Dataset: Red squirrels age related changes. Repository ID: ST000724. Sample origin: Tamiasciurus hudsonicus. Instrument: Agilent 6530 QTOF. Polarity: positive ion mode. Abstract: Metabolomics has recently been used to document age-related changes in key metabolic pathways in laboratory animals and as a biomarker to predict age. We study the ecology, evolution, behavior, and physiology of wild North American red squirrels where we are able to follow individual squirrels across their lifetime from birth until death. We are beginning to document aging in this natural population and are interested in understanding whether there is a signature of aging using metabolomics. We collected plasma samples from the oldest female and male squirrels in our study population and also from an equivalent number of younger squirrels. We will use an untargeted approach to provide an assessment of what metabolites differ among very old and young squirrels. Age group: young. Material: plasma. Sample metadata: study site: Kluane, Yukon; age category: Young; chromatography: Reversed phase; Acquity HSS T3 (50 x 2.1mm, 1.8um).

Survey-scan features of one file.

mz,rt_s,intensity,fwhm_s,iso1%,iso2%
177.102,109,7.0e3,7,-,-
439.180,109,3.6e3,4,21,-
500.166,109,3.1e3,8,-,-
221.092,110,1.1e4,9,22,28
203.081,110,6.5e3,10,-,-
268.105,110,5.3e3,9,-,-
293.243,110,8.5e3,10,22,-
136.041,110,6.1e3,9,-,-
443.129,111,1.1e4,18,24,-
154.065,111,8.7e3,8,-,-
216.123,112,5.2e3,8,24,-
353.041,112,3.3e3,11,21,-
552.180,113,8.6e3,5,27,-
422.107,113,4.1e3,6,-,-
556.142,113,4.1e3,6,63,-
294.155,113,4.0e3,12,-,-
211.089,115,3.3e3,11,-,-
58.066,115,3.3e3,9,-,-
144.066,116,1.8e4,5,-,-
166.049,116,4.9e3,5,-,-
173.023,117,5.8e3,4,-,-
147.076,118,3.2e3,24,-,-
194.117,120,3.1e3,32,-,-
181.094,121,3.6e3,9,-,-
262.165,121,7.9e3,6,22,-
212.092,123,1.5e4,7,13,-
158.003,123,4.2e3,35,-,-
203.058,123,3.0e3,15,-,-
130.086,123,3.6e3,31,-,-
174.112,125,1.6e4,9,-,-
227.053,127,3.7e3,6,-,-
139.038,128,8.0e3,11,-,-
252.125,128,3.4e3,7,-,-
99.045,128,3.1e3,10,-,-
169.048,129,2.0e4,5,-,-
144.065,133,2.1e4,5,-,-
166.049,133,5.9e3,5,-,-
136.074,134,3.1e3,9,-,-
158.154,135,9.4e3,8,12,-
289.090,136,4.9e3,14,-,-
169.059,137,3.1e3,4,-,-
101.060,137,1.7e4,9,8,-
141.052,137,1.1e4,10,-,-
322.123,138,1.8e4,5,21,8
153.064,139,5.5e3,4,-,-
151.096,140,4.6e3,8,-,-
367.151,140,3.1e3,7,22,-
215.089,140,6.9e3,11,-,-
247.129,141,6.5e3,9,18,-
84.960,144,5.4e3,46,-,-
97.969,145,3.0e3,45,-,-
182.985,146,4.2e3,48,-,-
126.975,146,3.0e3,35,-,-
141.959,147,1.8e4,48,-,-
125.986,147,1.5e4,45,-,-
172.977,147,7.1e3,35,-,-
179.093,150,8.3e3,2,12,-
291.037,151,3.9e3,8,18,-
137.013,151,3.5e3,8,-,-
118.053,152,5.5e3,8,-,-
247.093,153,7.9e3,5,18,-
267.099,154,7.5e3,4,-,-
131.016,154,2.0e4,8,-,-
320.172,154,5.2e3,5,-,-
331.131,154,3.3e3,6,32,-
103.023,155,8.3e3,8,10,-
100.081,155,6.1e3,8,9,-
534.170,155,3.7e3,6,38,-
148.045,155,3.1e3,5,-,-
210.016,155,3.1e3,7,-,-
320.064,155,3.1e3,5,-,-
298.079,156,4.7e3,6,17,-
239.047,156,5.8e3,7,-,-
237.052,156,5.1e3,6,-,-
311.091,157,3.3e3,4,-,-
86.097,163,3.5e3,24,-,-
122.056,163,3.1e3,6,-,-
126.973,163,3.2e3,8,-,-
230.096,164,6.5e3,10,-,-
202.144,165,8.7e3,5,-,-
118.086,167,7.0e3,57,-,-
97.969,168,3.0e3,53,-,-
265.080,170,3.3e3,9,-,-
127.050,170,4.8e3,10,-,-
137.047,170,3.9e3,12,-,-
232.155,171,1.9e4,8,14,-
366.126,171,6.1e3,8,20,-
157.083,173,3.9e3,8,-,-
311.124,173,5.6e3,4,19,-
225.044,174,7.6e3,6,-,-
242.070,174,4.0e3,6,-,-
135.012,174,3.9e3,5,-,-
207.033,174,4.7e3,5,-,-
249.196,174,3.5e3,9,25,-
158.003,176,4.5e3,26,-,-
276.181,176,3.6e3,10,16,-
199.104,176,3.1e3,9,-,-
221.092,178,7.2e3,12,-,-
174.052,178,3.1e3,6,-,-
134.057,178,3.0e3,3,-,-
207.088,179,1.5e4,11,18,-
141.053,180,3.6e3,13,-,-
222.091,180,3.5e3,13,-,-
229.076,180,3.2e3,7,-,-
185.078,180,1.0e4,9,-,-
203.080,180,8.4e3,22,-,-
127.074,181,4.0e3,11,-,-
204.081,181,3.3e3,13,-,-
182.079,182,5.7e3,11,-,-
180.063,182,1.6e4,12,-,-
160.097,182,4.1e3,7,-,-
158.081,183,1.2e4,5,-,-
202.144,184,1.9e4,7,-,-
229.071,184,3.4e3,6,-,-
382.180,189,9.8e3,6,25,10
158.010,190,4.2e3,4,-,-
171.063,190,3.7e3,7,-,-
141.959,194,1.8e4,59,-,-
158.004,195,4.4e3,25,-,-
182.985,196,5.1e3,60,-,-
166.084,198,1.3e4,8,-,-
144.102,198,6.5e3,8,-,-
129.536,203,7.2e3,5,-,-
150.051,203,5.6e3,9,13,-
258.071,203,3.8e3,11,-,-
384.116,208,3.1e3,7,-,-
261.102,210,4.5e3,7,-,-
196.061,210,4.0e3,4,-,-
61.008,213,5.4e3,8,-,-
203.027,213,4.4e3,4,-,-
146.117,213,8.9e3,6,-,-
101.060,215,3.9e3,5,-,-
129.055,216,9.6e3,5,-,-
111.045,216,7.5e3,4,8,-
311.161,216,6.5e3,5,-,-
217.105,216,1.2e4,8,12,-
203.024,217,6.1e3,4,-,-
667.197,217,5.6e3,5,37,-
237.123,217,3.4e3,7,-,-
195.122,220,3.5e3,8,-,-
131.066,220,3.0e3,8,-,-
132.083,220,1.2e4,5,-,-
161.086,220,5.7e3,7,16,-
399.213,220,5.3e3,4,25,-
413.179,221,1.1e4,6,28,-
196.098,221,8.9e3,7,-,-
147.061,221,8.0e3,6,10,-
243.053,221,5.3e3,8,-,-
133.080,221,4.7e3,6,-,-
197.125,221,3.7e3,4,-,-
160.092,221,3.7e3,7,-,-
146.061,221,1.8e4,7,-,-
431.170,221,5.9e3,8,30,59
143.071,221,4.7e3,7,-,-
170.060,221,3.3e3,5,-,-
144.080,222,8.6e3,7,-,-
130.066,222,7.3e3,8,-,-
312.131,225,5.6e3,6,20,-
384.117,225,4.7e3,4,14,-
199.060,227,8.4e3,4,-,-
132.101,227,3.7e3,76,-,-
197.127,232,5.1e3,6,-,-
59.050,233,5.6e3,6,-,-
135.101,234,3.3e3,6,-,-
270.098,235,5.0e3,9,21,-
188.127,235,1.9e4,5,13,-
118.086,238,5.4e3,51,-,-
115.075,239,4.3e3,7,-,-
180.063,242,1.2e4,6,-,-
158.082,242,1.2e4,7,17,-
83.050,242,6.2e3,7,-,-
163.016,245,1.4e4,13,17,-
194.066,246,4.0e3,9,-,-
340.996,246,3.5e3,13,16,-
627.067,246,3.2e3,5,29,17
304.104,246,1.9e4,10,17,-
183.529,246,8.5e3,12,26,-
306.052,246,6.7e3,5,27,-
159.029,246,5.4e3,4,16,-
611.092,246,3.4e3,5,33,-
343.061,247,4.3e3,13,21,-
325.035,247,4.2e3,5,14,-
382.022,247,3.0e3,13,-,-
371.030,247,3.0e3,14,21,-
201.074,247,3.3e3,4,-,-
244.155,249,1.8e4,6,17,-
192.069,251,4.2e3,10,-,-
181.083,251,5.3e3,5,-,-
214.052,251,4.4e3,10,-,-
60.082,251,3.6e3,6,-,-
188.089,253,8.9e3,3,-,-
103.076,253,5.6e3,5,-,-
165.112,254,2.0e4,5,12,-
236.128,256,9.2e3,5,22,-
172.977,258,8.3e3,100,-,-
139.073,259,4.9e3,5,13,-
293.064,261,1.7e4,10,12,4
288.108,261,4.8e3,7,15,-
175.532,262,3.3e3,7,23,-
182.079,262,5.2e3,10,-,-
